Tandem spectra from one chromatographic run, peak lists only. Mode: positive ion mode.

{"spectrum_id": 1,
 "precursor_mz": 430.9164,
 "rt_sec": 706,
 "peak_list": [[90.9827, 98], [158.9688, 100], [159.9675, 6], [226.9545, 36], [428.3055, 20], [429.2868, 51]]}

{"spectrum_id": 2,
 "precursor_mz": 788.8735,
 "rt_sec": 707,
 "peak_list": [[99.0861, 6], [117.0958, 6], [226.9548, 6], [380.2469, 5], [409.2717, 5], [417.2670, 7], [467.3140, 6], [475.3090, 7], [504.3264, 6], [505.3315, 6], [533.3520, 6], [695.4506, 5], [740.5087, 6], [785.5181, 7], [786.0166, 8], [786.5234, 6], [787.2767, 5], [788.8729, 100]]}

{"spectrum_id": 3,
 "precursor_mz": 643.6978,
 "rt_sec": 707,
 "peak_list": [[175.1377, 12], [176.0694, 12], [226.9572, 15], [366.2354, 11], [402.2649, 12], [431.2847, 13], [439.2892, 13], [460.3056, 11], [461.2894, 11], [467.3118, 15], [467.8094, 13], [496.3319, 19], [563.3799, 11], [617.4064, 15], [640.4164, 56], [640.9150, 100], [641.4209, 34], [641.6857, 13]]}

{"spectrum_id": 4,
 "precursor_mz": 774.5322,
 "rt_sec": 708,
 "peak_list": [[99.0863, 4], [175.1368, 4], [226.9559, 6], [366.2344, 4], [389.2538, 4], [424.2778, 5], [447.2936, 5], [453.3000, 6], [467.3182, 5], [482.3161, 4], [511.3351, 5], [540.3553, 3], [540.8640, 4], [725.4994, 13], [725.8314, 10], [726.1704, 8], [737.5035, 4], [774.5345, 100]]}

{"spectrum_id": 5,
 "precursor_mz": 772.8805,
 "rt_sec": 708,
 "peak_list": [[117.0961, 41], [157.1290, 23], [226.9555, 86], [395.2531, 26], [424.2725, 28], [447.2920, 26], [467.3107, 28], [477.3058, 23], [482.3192, 36], [505.3309, 23], [525.3572, 27], [569.3735, 23], [679.4696, 29], [725.5044, 100], [725.8383, 76], [726.1706, 39], [726.5090, 37], [737.5013, 36]]}

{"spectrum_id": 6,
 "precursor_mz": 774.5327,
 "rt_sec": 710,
 "peak_list": [[117.0968, 5], [226.9563, 6], [395.2490, 4], [424.2795, 4], [438.2888, 5], [447.2964, 4], [453.3000, 4], [482.3149, 6], [496.3284, 4], [511.3406, 4], [525.3533, 3], [540.3585, 4], [621.4246, 4], [725.5021, 9], [725.8322, 9], [726.1701, 7], [767.5199, 4], [774.5339, 100]]}

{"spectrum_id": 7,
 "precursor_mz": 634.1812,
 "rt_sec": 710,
 "peak_list": [[90.9824, 8], [117.0964, 5], [158.9685, 23], [226.9555, 52], [294.9420, 4], [313.2048, 4], [377.2177, 5], [380.2502, 4], [438.2903, 6], [467.3098, 5], [496.3298, 4], [526.3359, 4], [554.3751, 8], [583.3896, 4], [630.9301, 4], [631.4015, 20], [632.4099, 9], [634.1813, 100]]}

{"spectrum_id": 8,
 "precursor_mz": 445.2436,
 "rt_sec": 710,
 "peak_list": [[158.9682, 7], [175.0370, 8], [176.0693, 12], [341.1936, 7], [399.2377, 35], [400.2424, 6], [443.2987, 14], [443.3323, 17], [445.2411, 100]]}

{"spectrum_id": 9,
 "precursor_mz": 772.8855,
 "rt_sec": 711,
 "peak_list": [[117.0959, 90], [175.1370, 44], [226.9550, 100], [395.2538, 37], [424.2762, 41], [438.2935, 48], [447.2932, 35], [453.2990, 62], [482.3169, 49], [511.3405, 56], [569.3864, 48], [621.4196, 41], [709.4748, 37], [725.5049, 55], [725.8297, 97], [726.1716, 56], [737.4994, 31], [767.5171, 36]]}

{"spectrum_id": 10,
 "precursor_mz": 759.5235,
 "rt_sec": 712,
 "peak_list": [[117.0955, 7], [175.1405, 5], [226.9549, 6], [389.2562, 4], [402.2624, 5], [409.2740, 5], [431.2833, 8], [438.2883, 6], [447.2966, 5], [460.3082, 6], [489.3273, 6], [496.3345, 5], [525.3506, 6], [554.3809, 5], [665.4393, 4], [756.4973, 8], [756.9978, 5], [759.5239, 100]]}

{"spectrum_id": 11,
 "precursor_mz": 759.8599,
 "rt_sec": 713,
 "peak_list": [[117.0970, 3], [373.2408, 3], [402.2661, 5], [431.2836, 4], [447.2964, 4], [460.3081, 4], [467.3154, 5], [489.3216, 3], [496.3400, 4], [518.3505, 5], [547.8727, 3], [554.3786, 3], [621.4274, 3], [737.5094, 4], [756.4959, 4], [757.0005, 3], [757.5080, 3], [759.8613, 100]]}

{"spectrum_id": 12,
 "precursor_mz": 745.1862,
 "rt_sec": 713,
 "peak_list": [[117.0953, 6], [409.2715, 8], [438.2938, 10], [447.2985, 10], [467.3159, 8], [496.3346, 9], [505.3421, 6], [525.3569, 8], [679.4650, 6], [725.5029, 18], [725.8389, 24], [726.1735, 15], [726.5074, 6], [737.5100, 9], [743.0067, 6], [743.2576, 12], [743.5135, 7], [745.1857, 100]]}

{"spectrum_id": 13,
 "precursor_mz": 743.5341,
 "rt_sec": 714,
 "peak_list": [[87.0503, 29], [175.1398, 29], [389.2568, 30], [409.2734, 34], [438.2923, 31], [447.2955, 44], [467.3152, 38], [496.3392, 38], [525.3557, 31], [621.4263, 29], [725.5042, 78], [725.8409, 48], [726.1719, 33], [737.5044, 30], [740.1849, 60], [740.5158, 100], [740.8496, 64], [741.1737, 39]]}

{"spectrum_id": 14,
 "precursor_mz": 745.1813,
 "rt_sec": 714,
 "peak_list": [[380.2480, 6], [389.2554, 7], [409.2689, 7], [438.2934, 9], [447.2961, 6], [467.3108, 9], [496.3319, 11], [525.3489, 7], [563.3780, 6], [621.4180, 6], [679.4617, 7], [725.5038, 13], [725.8338, 14], [726.1730, 7], [737.5021, 7], [743.2590, 7], [743.5092, 7], [745.1827, 100]]}

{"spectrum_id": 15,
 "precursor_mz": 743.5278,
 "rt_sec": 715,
 "peak_list": [[117.0958, 36], [389.2551, 39], [409.2704, 57], [438.2946, 42], [447.2953, 37], [467.3110, 55], [496.3307, 50], [505.3354, 49], [525.3528, 54], [563.3768, 43], [621.4192, 37], [679.4628, 36], [725.4997, 59], [725.8348, 64], [737.5008, 47], [740.1768, 56], [740.5041, 100], [740.8428, 62]]}

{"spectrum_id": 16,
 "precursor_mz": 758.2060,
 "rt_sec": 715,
 "peak_list": [[117.0959, 77], [375.2396, 56], [380.2477, 60], [409.2702, 86], [431.2817, 85], [438.2903, 73], [447.2964, 55], [460.2997, 69], [489.3220, 62], [496.3307, 54], [518.3488, 53], [563.3793, 56], [607.3954, 56], [679.4682, 56], [737.4998, 63], [754.5081, 68], [754.7697, 72], [756.4930, 100]]}

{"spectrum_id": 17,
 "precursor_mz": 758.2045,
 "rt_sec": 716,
 "peak_list": [[117.0964, 74], [175.1373, 68], [380.2463, 46], [431.2816, 73], [438.2888, 76], [447.2957, 76], [460.3008, 92], [467.3087, 71], [489.3217, 76], [489.8293, 52], [496.3296, 53], [518.3428, 69], [547.8635, 47], [679.4573, 49], [737.5032, 49], [754.5135, 100], [754.7651, 60], [756.5002, 83]]}

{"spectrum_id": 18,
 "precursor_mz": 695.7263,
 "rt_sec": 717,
 "peak_list": [[117.0932, 6], [226.9537, 7], [438.2927, 11], [496.3331, 10], [525.3550, 8], [554.3760, 11], [612.4102, 8], [681.4597, 9], [681.7021, 11], [681.9567, 16], [692.2244, 8], [692.4631, 47], [692.7169, 89], [692.9631, 61], [693.2178, 35], [693.4733, 16], [693.7137, 8], [695.7255, 100]]}

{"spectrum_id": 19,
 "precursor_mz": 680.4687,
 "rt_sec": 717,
 "peak_list": [[117.0942, 21], [175.1367, 18], [186.1267, 12], [226.9542, 16], [403.2535, 11], [447.2899, 18], [466.3112, 15], [467.3123, 14], [475.3115, 17], [496.3305, 16], [525.8483, 13], [591.3785, 13], [659.9553, 14], [676.9636, 12], [677.2064, 17], [677.4108, 100], [678.4168, 36], [680.4681, 18]]}

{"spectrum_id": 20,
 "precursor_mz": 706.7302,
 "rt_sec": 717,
 "peak_list": [[117.0966, 9], [158.9666, 6], [226.9545, 13], [525.3551, 10], [547.3693, 6], [612.4241, 6], [692.4700, 9], [692.7163, 12], [692.9578, 10], [702.9747, 14], [703.2362, 12], [703.4725, 37], [703.7245, 50], [703.9749, 47], [704.2203, 22], [704.4712, 13], [704.9745, 11], [706.7297, 100]]}

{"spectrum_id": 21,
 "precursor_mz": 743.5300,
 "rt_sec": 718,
 "peak_list": [[117.0965, 68], [175.1371, 57], [380.2479, 88], [389.2516, 69], [409.2676, 88], [409.7709, 55], [438.2883, 87], [438.7935, 60], [447.2926, 100], [467.3096, 92], [496.3292, 82], [505.3376, 71], [525.3530, 78], [563.3770, 64], [621.4175, 63], [679.4569, 72], [737.5027, 84], [740.5019, 58]]}

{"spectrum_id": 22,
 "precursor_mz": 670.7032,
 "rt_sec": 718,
 "peak_list": [[117.0967, 5], [157.1274, 4], [226.9545, 9], [395.2471, 5], [403.2539, 5], [409.2665, 4], [438.2968, 5], [453.3006, 4], [461.2977, 4], [490.3102, 5], [525.3486, 6], [613.4158, 4], [613.9068, 4], [667.2029, 14], [667.4305, 9], [667.7044, 5], [667.7757, 6], [670.6994, 100]]}

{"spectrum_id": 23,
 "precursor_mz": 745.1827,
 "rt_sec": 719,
 "peak_list": [[117.0960, 5], [380.2498, 6], [389.2549, 5], [409.2705, 7], [438.2913, 10], [447.2958, 7], [467.3121, 10], [467.8114, 5], [496.3318, 8], [496.8359, 5], [505.3351, 6], [525.3538, 6], [554.3757, 5], [563.3790, 5], [621.4216, 6], [679.4636, 5], [737.5059, 5], [745.1835, 100]]}

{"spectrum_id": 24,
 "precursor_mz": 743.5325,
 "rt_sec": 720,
 "peak_list": [[117.0968, 64], [371.2455, 44], [380.2484, 61], [389.2550, 71], [409.2721, 90], [438.2903, 100], [447.2966, 94], [467.3130, 80], [496.3349, 80], [505.3399, 73], [525.3559, 69], [525.8557, 47], [554.3762, 64], [563.3808, 77], [621.4229, 54], [679.4619, 63], [737.5057, 79], [740.5001, 45]]}

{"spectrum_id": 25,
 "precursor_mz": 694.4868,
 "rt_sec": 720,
 "peak_list": [[226.9563, 19], [409.2726, 10], [438.2887, 9], [467.3174, 10], [468.3087, 9], [496.3355, 9], [525.3556, 16], [554.3693, 13], [679.4617, 10], [681.4496, 13], [681.7130, 18], [691.4731, 24], [691.7328, 30], [691.9733, 16], [692.2222, 9], [692.4661, 80], [692.7176, 100], [692.9675, 85]]}

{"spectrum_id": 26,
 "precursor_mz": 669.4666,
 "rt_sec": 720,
 "peak_list": [[90.9819, 12], [117.0963, 13], [158.9684, 20], [226.9549, 39], [438.2970, 9], [438.7918, 7], [519.3290, 7], [540.3579, 8], [577.3787, 9], [665.9609, 55], [666.2116, 100], [666.4610, 95], [666.7086, 45], [666.7863, 8], [666.9586, 40], [667.1066, 9], [667.2125, 18], [667.4532, 13]]}

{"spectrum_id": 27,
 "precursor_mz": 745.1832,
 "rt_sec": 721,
 "peak_list": [[117.0961, 4], [380.2506, 5], [389.2550, 5], [409.2701, 6], [438.2923, 7], [438.7942, 4], [447.2965, 6], [467.3103, 8], [467.8167, 4], [496.3352, 7], [505.3380, 5], [525.3554, 6], [554.3763, 4], [563.3801, 5], [621.4198, 4], [679.4618, 5], [737.5085, 7], [745.1836, 100]]}

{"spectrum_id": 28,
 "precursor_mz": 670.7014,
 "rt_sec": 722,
 "peak_list": [[157.1270, 5], [177.1175, 4], [226.9557, 7], [431.2790, 5], [438.2936, 7], [446.2908, 6], [461.2990, 5], [467.3128, 6], [525.8591, 5], [526.3437, 5], [548.3591, 4], [554.3709, 5], [605.4026, 4], [621.4169, 5], [663.4449, 4], [667.2057, 8], [667.4458, 10], [670.7065, 100]]}

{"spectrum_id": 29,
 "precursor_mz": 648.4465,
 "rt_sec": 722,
 "peak_list": [[226.9560, 6], [375.2392, 4], [438.2975, 6], [489.3169, 7], [489.8245, 4], [491.3238, 4], [518.3448, 4], [525.3633, 6], [547.3759, 5], [605.4171, 4], [644.9332, 11], [645.1831, 18], [645.4348, 25], [645.6944, 9], [645.9252, 4], [646.4298, 8], [646.9341, 8], [648.4454, 100]]}

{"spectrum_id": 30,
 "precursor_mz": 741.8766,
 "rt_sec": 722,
 "peak_list": [[117.0973, 52], [186.1292, 47], [380.2491, 53], [389.2564, 50], [409.2721, 74], [438.2913, 100], [438.7933, 47], [447.2964, 81], [467.3115, 96], [496.3317, 86], [496.8342, 44], [505.3376, 63], [525.3538, 85], [554.3743, 52], [563.3792, 52], [621.4216, 48], [679.4631, 57], [737.5027, 65]]}

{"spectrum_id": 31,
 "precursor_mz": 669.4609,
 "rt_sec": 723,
 "peak_list": [[115.0819, 9], [117.0964, 12], [158.9682, 24], [175.1360, 9], [226.9522, 39], [380.2524, 9], [409.2696, 15], [453.2976, 11], [496.3330, 15], [554.3800, 8], [665.9549, 60], [666.2094, 88], [666.4573, 100], [666.7087, 29], [666.9570, 32], [667.1001, 10], [667.2087, 12], [667.4406, 13]]}

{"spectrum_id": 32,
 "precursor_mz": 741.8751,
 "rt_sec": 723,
 "peak_list": [[117.0959, 45], [175.1370, 43], [380.2488, 52], [389.2517, 49], [409.2693, 80], [438.2898, 84], [438.7906, 48], [447.2954, 68], [467.3098, 100], [496.3321, 88], [496.8309, 43], [505.3341, 48], [525.3520, 55], [554.3741, 51], [563.3760, 46], [621.4197, 55], [679.4609, 60], [737.5018, 68]]}

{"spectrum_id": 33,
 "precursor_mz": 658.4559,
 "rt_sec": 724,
 "peak_list": [[158.9690, 42], [216.9252, 70], [226.9553, 100], [389.2537, 36], [424.2700, 46], [446.2903, 29], [447.2957, 29], [482.3221, 43], [489.3272, 44], [511.3373, 30], [525.3458, 36], [540.3626, 32], [554.3810, 45], [562.3665, 29], [569.3891, 27], [655.9424, 34], [656.1899, 49], [656.4448, 72]]}

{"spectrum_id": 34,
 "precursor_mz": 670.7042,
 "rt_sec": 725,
 "peak_list": [[87.0493, 9], [117.0979, 6], [158.9672, 7], [226.9549, 7], [409.2702, 10], [438.2888, 9], [460.3013, 8], [467.3132, 9], [482.8195, 7], [496.3275, 7], [496.8356, 7], [505.3332, 7], [511.3418, 6], [525.3458, 7], [525.8523, 6], [563.3645, 6], [667.4509, 6], [670.7020, 100]]}

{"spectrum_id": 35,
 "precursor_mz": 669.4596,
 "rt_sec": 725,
 "peak_list": [[117.0959, 9], [158.9687, 19], [226.9557, 37], [233.1810, 13], [389.2511, 16], [438.2877, 13], [447.2809, 13], [482.8186, 12], [489.3205, 10], [496.3331, 12], [504.3268, 10], [665.9570, 44], [666.2083, 82], [666.4589, 100], [666.7090, 56], [666.7657, 17], [666.9575, 31], [667.2136, 22]]}

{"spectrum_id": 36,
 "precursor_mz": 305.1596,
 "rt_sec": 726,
 "peak_list": [[91.0601, 5], [212.2411, 11], [305.1607, 100]]}

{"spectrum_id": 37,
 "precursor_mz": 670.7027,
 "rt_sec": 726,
 "peak_list": [[117.0955, 8], [226.9543, 7], [380.2447, 14], [389.2488, 9], [409.2685, 8], [424.2738, 6], [438.2925, 10], [447.2846, 8], [467.3051, 9], [467.8067, 7], [476.3031, 7], [496.3311, 14], [511.3336, 5], [525.3574, 7], [554.3734, 6], [554.8753, 8], [563.3654, 7], [670.7042, 100]]}

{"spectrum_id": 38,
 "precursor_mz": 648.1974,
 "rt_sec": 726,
 "peak_list": [[87.0508, 13], [158.9673, 9], [226.9547, 11], [402.2658, 10], [431.2870, 10], [438.2917, 17], [460.3022, 14], [467.3110, 11], [489.3300, 13], [496.3337, 11], [505.3342, 11], [547.3695, 12], [576.3942, 11], [612.4153, 10], [612.9144, 9], [645.1819, 30], [646.4360, 21], [648.1954, 100]]}

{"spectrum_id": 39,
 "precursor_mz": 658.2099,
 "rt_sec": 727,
 "peak_list": [[117.0954, 100], [216.9279, 73], [226.9554, 100], [380.2479, 64], [389.2503, 56], [409.2708, 92], [431.2863, 61], [438.2908, 64], [467.3132, 59], [496.3314, 88], [511.3361, 55], [525.3578, 55], [525.8550, 68], [554.3681, 72], [554.8686, 58], [576.3897, 66], [606.4092, 54], [656.4417, 65]]}

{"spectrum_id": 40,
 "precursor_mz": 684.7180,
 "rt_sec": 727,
 "peak_list": [[186.1285, 8], [409.2654, 12], [447.2991, 10], [467.3046, 13], [489.3237, 9], [496.3369, 12], [547.3696, 9], [562.3786, 10], [591.3978, 10], [612.4169, 10], [670.7035, 9], [681.2139, 7], [681.4587, 56], [681.7083, 90], [681.9603, 65], [682.2118, 45], [682.4644, 22], [684.7195, 100]]}

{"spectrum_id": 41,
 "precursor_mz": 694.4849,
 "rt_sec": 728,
 "peak_list": [[226.9530, 41], [438.2887, 28], [467.3130, 26], [467.8127, 22], [468.3084, 22], [496.3253, 33], [525.3536, 25], [554.3752, 38], [583.3954, 31], [621.4178, 29], [679.4586, 27], [691.4673, 89], [691.7228, 70], [691.9797, 56], [692.2308, 48], [692.4637, 74], [692.7137, 100], [692.9681, 66]]}

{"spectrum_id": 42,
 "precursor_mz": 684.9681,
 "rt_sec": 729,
 "peak_list": [[117.0958, 14], [175.1360, 12], [417.2641, 12], [467.3075, 14], [489.3195, 10], [496.3268, 10], [554.3698, 14], [554.8722, 11], [649.4243, 9], [670.4568, 16], [670.6966, 12], [670.9570, 16], [681.4623, 49], [681.7064, 62], [681.9584, 65], [682.2122, 38], [682.4663, 15], [684.9677, 100]]}

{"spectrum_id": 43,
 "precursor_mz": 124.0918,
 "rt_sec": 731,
 "peak_list": [[83.0662, 33], [106.0719, 6], [107.0676, 9], [121.0929, 5], [122.1012, 15], [124.0920, 100]]}

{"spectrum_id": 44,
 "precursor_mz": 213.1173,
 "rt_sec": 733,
 "peak_list": [[145.0803, 4], [146.0872, 4], [172.0902, 4], [173.0996, 10], [195.0974, 3], [213.1179, 100]]}

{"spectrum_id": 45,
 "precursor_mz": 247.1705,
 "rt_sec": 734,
 "peak_list": [[107.0649, 10], [124.0919, 100], [125.0969, 3], [148.0913, 18], [165.1187, 10]]}

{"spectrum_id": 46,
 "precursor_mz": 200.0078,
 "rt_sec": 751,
 "peak_list": [[84.9689, 6], [107.0011, 11], [114.9801, 5], [120.9625, 8], [125.0103, 4], [138.9746, 9], [140.9680, 16], [156.9845, 10], [158.9800, 44], [168.9353, 5], [168.9777, 5], [170.9695, 4], [174.9938, 23], [176.9910, 100], [177.9908, 8], [178.9917, 6], [195.0024, 36], [200.0061, 4]]}

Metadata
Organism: Mus musculus
Acquired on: impact
Extract: 50% methanol
Infection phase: pre
Material: feces
Method: LC-MS C18 positive ESI, maXis Impact
Time: day 0 post-infection
Latitude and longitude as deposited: 32.84 N, 117.26 W
Health: healthy
Treatment: uninfected control
